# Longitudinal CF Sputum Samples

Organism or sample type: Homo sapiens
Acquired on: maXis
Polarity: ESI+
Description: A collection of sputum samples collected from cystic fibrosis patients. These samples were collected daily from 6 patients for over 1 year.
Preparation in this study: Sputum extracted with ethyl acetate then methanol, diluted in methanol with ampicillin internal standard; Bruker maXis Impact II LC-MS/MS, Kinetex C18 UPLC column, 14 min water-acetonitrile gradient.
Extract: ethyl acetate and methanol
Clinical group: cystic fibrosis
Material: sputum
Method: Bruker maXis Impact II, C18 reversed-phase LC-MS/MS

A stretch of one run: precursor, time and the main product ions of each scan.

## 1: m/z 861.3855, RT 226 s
TALL: 861.3876
SHORT: 204.0824	302.1468	515.2874	521.7603	589.2646	684.0407	851.6848	853.6179	856.8293	858.4359	858.5123	859.3843	859.4495

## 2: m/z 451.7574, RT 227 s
TALL: 173.1254
MEDIUM: 86.0913	174.1274	185.0967	201.1209	237.1312	254.1591	293.1593	302.1686	351.6972	373.2342	384.2015	401.2300	449.2411

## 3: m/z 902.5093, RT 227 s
TALL: 902.5079
MEDIUM: 843.3745	860.8889	861.1358	861.3845	861.6157	871.6268
SHORT: 225.1167	669.3158	821.1924	856.8854	861.8665	887.1015	898.7719

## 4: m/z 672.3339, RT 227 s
TALL: 136.0729	159.0886	183.1451	211.1422	258.1046	415.2310
MEDIUM: 129.0610	130.0599	191.1191	205.0922	318.1758	326.1684	337.1493	416.2330

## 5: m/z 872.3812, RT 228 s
TALL: 872.3810
MEDIUM: 861.6335	870.6210
SHORT: 843.3552	843.8683	861.1322	861.3927	862.3880	868.8762	869.3747	869.6191	869.8705	870.1167	870.3815

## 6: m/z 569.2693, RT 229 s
TALL: 237.1201
MEDIUM: 118.0793	120.0758	136.0708	183.1086	192.0974	229.1142	229.1531	235.1168	238.1233	265.1157	412.1801	530.2437	563.9244

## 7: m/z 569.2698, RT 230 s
TALL: 237.1211	265.1176
MEDIUM: 110.0668	118.0811	120.0780	136.0727	193.0919	229.1160	235.1181	238.1249	283.1424	526.7471	540.7504	569.2703

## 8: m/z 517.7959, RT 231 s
TALL: 102.0489	120.0767	173.1249	201.0840	201.1179
MEDIUM: 129.0997	174.1275	177.0961	185.1609	202.0830	231.1604	279.1686	489.3127	500.3299

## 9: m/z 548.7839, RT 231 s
TALL: 136.0723	235.1421	256.1424	417.7133	418.2132
MEDIUM: 120.0762	229.1519	236.1430	263.1341	284.1380	344.1743	408.7132	418.7168	499.2463

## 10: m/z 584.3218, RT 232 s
TALL: 581.6641	581.9978	582.3368
MEDIUM: 86.0911	129.0975	187.1364	201.1198	215.1343	226.1144	228.1343	229.1540	233.1513	504.2834	581.3311

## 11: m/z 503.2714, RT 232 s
TALL: 136.0683	159.0866	201.1196	230.0751	251.1116	329.1430	397.2045
MEDIUM: 147.1088	155.0776	169.0933	213.0891	229.1175	245.1172	277.1244

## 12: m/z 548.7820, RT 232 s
TALL: 136.0711	235.1413	417.7162	418.2162
MEDIUM: 125.0653	215.1420	229.1541	256.1404	263.1362	284.1351	408.7062	418.7206	499.2457
SHORT: 369.1893

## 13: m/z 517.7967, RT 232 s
TALL: 120.0754	173.1244	201.0834	201.1216
MEDIUM: 86.0899	102.0500	174.1285	233.1623	277.1152	361.2254	370.2406	474.2554	481.3135	489.3200

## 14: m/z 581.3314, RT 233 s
TALL: 233.1462	581.3272
MEDIUM: 129.0970	132.0971	186.1223	201.1210	499.3202	517.3320	528.2974	543.9721	556.7877	557.2809	575.6505	575.9882

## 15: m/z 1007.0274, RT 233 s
TALL: 1007.0246
MEDIUM: 1005.5165
SHORT: 138.0540	244.1233	602.3580	637.3041	721.8323	812.7873	836.3016	840.7880	843.8411	852.1003	1004.0139	1004.5120

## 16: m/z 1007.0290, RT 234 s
TALL: 1007.0248
MEDIUM: 244.1241	244.2011	721.8376
SHORT: 274.0867	657.2469	702.3514	840.9075	852.1167	886.4286	942.0717	943.8065	960.4128	1004.4764

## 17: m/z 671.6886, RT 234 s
TALL: 263.1372
MEDIUM: 120.0767	136.0718	159.0891	166.0818	264.1425	323.1717	340.1876	457.2635	544.2974	585.3023	652.2767	669.3193	669.4949

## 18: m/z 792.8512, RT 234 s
TALL: 229.1536
MEDIUM: 187.1413	230.1551	399.2292	460.1619	472.2028	559.2314	617.9343	699.2522	700.2525	748.6140	788.4056	790.3676
SHORT: 789.4042

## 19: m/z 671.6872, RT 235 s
TALL: 263.1380
MEDIUM: 120.0771	136.0713	212.1353	264.1393	318.1281	323.1711	431.2102	457.2634	544.2969	585.3079	669.5067
SHORT: 217.1300	583.9813

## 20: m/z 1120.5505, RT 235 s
TALL: 628.3311	1120.5433
MEDIUM: 204.0831	493.2288	590.2898	629.3302	630.3380	741.4047	742.4001	890.3898	891.3865	892.3912	989.4650	1118.5469

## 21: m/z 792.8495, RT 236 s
TALL: 229.1524
MEDIUM: 230.1554	523.5493	559.2291	572.1918	572.2898	576.2988	645.2609	646.2784	657.2781	671.4798	699.2557	770.3400	786.9019

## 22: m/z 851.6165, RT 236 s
TALL: 84.0364	203.1442	226.1179	285.1508	389.1759	712.3026	756.0294	805.3497	807.9979	837.6302	842.9185	843.1036	849.4209	851.6157

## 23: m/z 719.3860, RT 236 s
TALL: 286.1732	456.2459	719.3904
MEDIUM: 169.0908	263.1395	287.1787	324.1326	343.1613	387.2148	428.2555	457.2457	567.8029	607.3473	660.8461

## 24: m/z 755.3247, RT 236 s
TALL: 227.1000	313.1526	374.1705	539.2494
MEDIUM: 120.0769	136.0689	189.0892	199.1063	228.1022	296.1192	415.1941	443.1704	444.1828	540.2501

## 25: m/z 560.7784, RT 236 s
TALL: 223.1057	251.0990	380.1445	398.1667	497.2302
MEDIUM: 132.0992	159.0893	224.1080	231.1687	269.1193	287.1358	381.1474	399.1670	493.2285

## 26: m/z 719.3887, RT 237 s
TALL: 286.1736
MEDIUM: 169.0947	229.1497	263.1365	287.1768	343.1653	387.2212	428.2506	456.2448	568.3082	603.8154	607.3517	608.3536	719.3883

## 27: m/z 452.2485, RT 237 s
TALL: 173.1244	229.1553	255.1443
MEDIUM: 116.0637	120.0751	201.1251	212.1415	227.1695	230.0649	238.1163	302.1768	385.1935	402.2135	403.2182

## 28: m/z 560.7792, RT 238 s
TALL: 223.1039	251.1017	380.1443	398.1647
MEDIUM: 132.0982	201.1190	213.0860	231.1688	269.1250	287.1330	381.1430	493.2256	497.2344	559.2672

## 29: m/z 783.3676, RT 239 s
TALL: 183.1443	211.1419	369.1396	415.2349	466.1946
MEDIUM: 241.0772	318.1798	341.1395	342.1453	370.1423	416.2361	467.1928	551.2834	579.2699

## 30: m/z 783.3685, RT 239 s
TALL: 183.1455	211.1421	369.1407	415.2326	466.1913
MEDIUM: 184.1473	241.0807	318.1810	370.1441	416.2329	449.1693	467.1930	551.2776	579.2792
